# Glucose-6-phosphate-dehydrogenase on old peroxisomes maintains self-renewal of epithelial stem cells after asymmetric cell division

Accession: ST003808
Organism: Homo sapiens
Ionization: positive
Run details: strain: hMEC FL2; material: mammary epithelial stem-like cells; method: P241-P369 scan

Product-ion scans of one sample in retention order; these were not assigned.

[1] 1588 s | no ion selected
mz,intensity
625.100,60
657.800,95
672.700,62
675.800,100
683.800,87
689.600,65
708.400,62
729.300,64
733.300,62
737.800,63
775.900,60
777.100,64
801.800,63
829.100,60

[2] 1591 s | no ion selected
mz,intensity
601.000,89
613.400,95
637.500,86
639.800,100
655.300,95
656.900,86
657.700,87
671.100,90
673.000,92
692.400,87
702.700,96
730.800,94
734.600,86
759.100,94

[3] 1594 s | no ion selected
mz,intensity
625.900,83
641.200,84
643.400,92
645.800,91
655.600,85
669.800,87
671.500,100
687.100,85
709.500,84
747.700,86
762.200,88
787.100,85
836.000,83
849.700,83

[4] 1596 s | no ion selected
mz,intensity
615.200,100
629.200,99
640.500,80
644.800,81
657.600,78
659.300,77
685.600,73
691.200,78
699.600,68
732.800,73
739.600,73
747.700,91
791.100,73
815.100,68

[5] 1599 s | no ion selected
mz,intensity
600.400,83
611.000,70
617.000,71
629.000,68
631.300,100
642.800,75
657.600,67
678.800,68
728.800,70
745.000,72
747.300,74
786.500,77
805.800,74
829.600,71

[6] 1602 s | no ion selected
mz,intensity
603.500,76
629.500,80
641.800,78
659.400,79
669.000,77
675.200,75
693.500,76
699.000,75
699.500,78
773.100,100
806.800,84
831.000,78
839.000,73
841.300,77

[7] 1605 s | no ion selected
mz,intensity
607.000,75
613.600,85
617.400,100
656.900,84
670.300,81
673.400,77
675.200,85
700.000,86
713.300,85
718.400,90
803.100,76
821.500,76
825.800,76
832.900,79

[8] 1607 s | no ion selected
mz,intensity
611.200,81
612.700,80
617.800,80
627.100,80
631.900,84
657.800,100
673.500,79
687.800,79
702.700,91
709.800,77
712.500,93
722.200,86
731.000,78
824.800,76

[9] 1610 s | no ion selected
mz,intensity
616.500,68
617.100,73
618.400,75
631.400,77
657.800,74
665.700,77
699.000,72
704.800,72
706.300,100
715.500,69
716.900,91
718.000,71
731.500,90
764.900,83

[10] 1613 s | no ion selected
mz,intensity
625.500,56
628.800,58
631.200,59
641.800,61
659.400,59
685.200,61
689.800,57
699.000,100
701.900,68
703.600,58
705.200,59
707.100,56
725.500,62
749.500,57

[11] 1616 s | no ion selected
mz,intensity
612.600,71
629.800,67
636.300,73
675.500,79
676.600,100
685.200,72
687.700,86
704.500,67
741.600,71
745.300,72
783.800,69
790.200,70
827.100,68
840.600,87

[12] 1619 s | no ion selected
mz,intensity
601.000,67
614.000,67
627.000,74
638.600,70
660.300,77
685.400,76
691.200,68
702.700,68
715.200,87
725.500,82
744.900,68
759.300,100
787.400,70
832.200,84
